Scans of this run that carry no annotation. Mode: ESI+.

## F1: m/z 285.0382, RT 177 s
Product m/z: 173.0710 192.0366 222.0055 239.0321 285.0373
Intensity: 5 8 41 35 100

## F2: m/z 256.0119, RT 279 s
Product m/z: 164.0163 194.9821 210.0053 256.0110
Intensity: 5 11 100 66

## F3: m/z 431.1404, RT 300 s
Product m/z: 86.0972 275.1157 383.0815 401.0921 431.1393
Intensity: 10 5 10 30 100

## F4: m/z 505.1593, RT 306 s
Product m/z: 123.0674 167.0173 171.0486 181.0327 215.0209 230.1181 245.1045 261.0999 275.1148 291.1466 505.1580
Intensity: 18 15 11 4 22 4 4 6 4 100 38

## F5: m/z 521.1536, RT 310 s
Product m/z: 123.0672 139.0219 151.0223 155.0161 167.0174 181.0871 184.0198 213.0046 231.0155 245.1046 261.0990 291.1465 521.1522
Intensity: 17 2 2 1 12 3 5 10 46 3 5 100 57

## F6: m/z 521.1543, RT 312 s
Product m/z: 123.0674 139.0229 167.0175 184.0197 213.0054 215.9926 231.0158 245.1053 261.1007 291.1465 521.1522
Intensity: 17 2 12 5 12 5 46 3 4 100 51

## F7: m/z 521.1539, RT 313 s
Product m/z: 120.0818 123.0677 167.0175 213.0059 215.0221 231.0160 291.1472 521.1522
Intensity: 3 19 10 10 5 43 100 50

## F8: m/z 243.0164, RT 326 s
Product m/z: 111.0275 123.0449 139.0226 151.0217 167.0177 171.0484 187.0262 215.0213
Intensity: 8 43 13 3 32 12 6 100

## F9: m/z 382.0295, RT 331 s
Product m/z: 120.0827 164.0943 199.0263 227.0209 261.0090
Intensity: 5 6 32 19 100

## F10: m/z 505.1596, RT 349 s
Product m/z: 123.0676 139.0223 167.0175 171.0488 181.0330 215.0208 230.1178 245.1049 258.1127 261.0999 275.1154 291.1464 292.1496 505.1575
Intensity: 10 2 5 2 7 14 4 3 2 5 3 100 15 13

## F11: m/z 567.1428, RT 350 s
Product m/z: 243.9695 258.9931 277.0036 291.1469 567.1407
Intensity: 34 5 47 100 44

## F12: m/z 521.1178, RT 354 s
Product m/z: 120.0817 181.0874 231.0165 271.0670 291.1477 393.1020 409.0988 425.1307 439.1444 457.1539 521.1165
Intensity: 5 24 15 66 44 9 19 36 100 69 60

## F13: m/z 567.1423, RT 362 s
Product m/z: 123.0678 210.9902 213.0050 243.9691 258.9928 277.0035 291.1468 567.1397
Intensity: 6 3 4 39 7 61 100 40

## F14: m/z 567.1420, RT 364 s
Product m/z: 123.0672 213.0057 243.9691 258.9934 277.0037 291.1464 567.1404
Intensity: 6 4 35 6 54 100 46

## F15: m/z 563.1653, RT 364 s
Product m/z: 213.0045 243.9698 273.0261 291.1466 563.1624
Intensity: 11 3 4 100 12

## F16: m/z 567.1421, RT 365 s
Product m/z: 123.0674 213.0039 243.9695 258.9934 261.9810 277.0035 291.1467 567.1404
Intensity: 5 3 34 8 6 60 100 49

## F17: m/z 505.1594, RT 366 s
Product m/z: 123.0672 139.0222 167.0171 171.0486 181.0330 215.0205 230.1172 245.1044 258.1122 261.0990 275.1152 291.1461 292.1489 505.1567
Intensity: 12 4 10 6 5 18 4 3 2 6 5 100 15 30

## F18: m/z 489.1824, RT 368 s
Product m/z: 70.0651 199.0438 291.1465 489.1840
Intensity: 5 18 100 17

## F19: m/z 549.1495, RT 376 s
Product m/z: 123.0673 213.0048 215.0210 240.9995 291.1466 549.1475
Intensity: 7 15 4 8 100 19

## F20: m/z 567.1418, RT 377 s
Product m/z: 123.0679 197.9831 210.9896 213.0058 225.0058 230.0105 243.9696 258.9933 261.9798 277.0034 291.1468 567.1401
Intensity: 5 1 3 4 3 2 41 9 7 63 100 43

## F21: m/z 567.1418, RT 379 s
Product m/z: 123.0677 200.9514 210.9901 214.0150 225.0071 230.1195 243.9699 258.9936 261.9811 277.0035 291.1469 567.1412
Intensity: 5 2 3 3 2 2 43 10 5 61 100 48

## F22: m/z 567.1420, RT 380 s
Product m/z: 123.0673 210.9902 213.0058 226.0125 230.0091 243.9694 258.9931 260.0211 277.0041 291.1470 567.1410
Intensity: 5 2 3 2 2 38 8 4 62 100 52

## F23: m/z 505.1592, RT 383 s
Product m/z: 123.0675 139.0223 167.0172 181.0329 182.0389 215.0206 230.1174 245.1045 258.1122 261.0992 275.1151 291.1463 292.1492 505.1567
Intensity: 9 2 2 7 2 12 4 2 2 5 3 100 15 6

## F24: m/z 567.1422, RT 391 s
Product m/z: 123.0672 210.9895 213.0047 243.9699 258.9929 261.9801 277.0041 291.1471 567.1399
Intensity: 5 3 3 33 7 5 55 100 46

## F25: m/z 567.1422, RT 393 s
Product m/z: 123.0677 181.0873 197.9813 213.0045 215.0210 230.0078 243.9695 258.9928 261.9810 277.0037 291.1469 567.1398
Intensity: 5 2 2 4 4 2 43 10 6 69 100 42

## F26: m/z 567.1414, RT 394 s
Product m/z: 123.0678 181.0869 210.9914 213.0054 215.0200 226.0129 243.9700 258.9935 261.9804 277.0041 291.1467 317.0528 485.1323 567.1398
Intensity: 6 2 3 4 2 2 45 9 6 69 100 2 5 44

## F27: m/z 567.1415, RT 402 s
Product m/z: 123.0676 210.9898 213.0052 243.9696 244.9736 245.9661 258.9931 259.9991 261.9804 277.0036 278.0063 291.1466 292.1495 567.1399
Intensity: 4 3 3 40 7 4 8 2 6 63 7 100 15 47

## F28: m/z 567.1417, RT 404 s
Product m/z: 123.0675 210.9898 213.0047 243.9693 244.9732 245.9654 258.9928 259.9985 261.9802 277.0033 278.0060 291.1462 292.1492 567.1387
Intensity: 5 2 3 41 6 4 8 2 6 63 7 100 14 44

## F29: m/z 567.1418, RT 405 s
Product m/z: 123.0676 167.0175 210.9895 213.0058 215.0194 225.0059 243.9694 245.9654 258.9930 261.9801 275.1152 277.0034 291.1466 567.1400
Intensity: 5 2 3 3 2 2 43 4 7 6 2 63 100 40

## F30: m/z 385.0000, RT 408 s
Product m/z: 86.9907 235.0008 292.9886 338.9938 384.9998
Intensity: 5 20 59 20 100

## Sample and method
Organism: Burkholderia cenocepacia
MS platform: impact II
Strain: C5424
Treatment: vehicle (DMSO)
Medium: SCFM2
Extract: C18 solid-phase extraction
Time: 48 h
Title: Burkholderia trimethoprim SCFM2vsLB
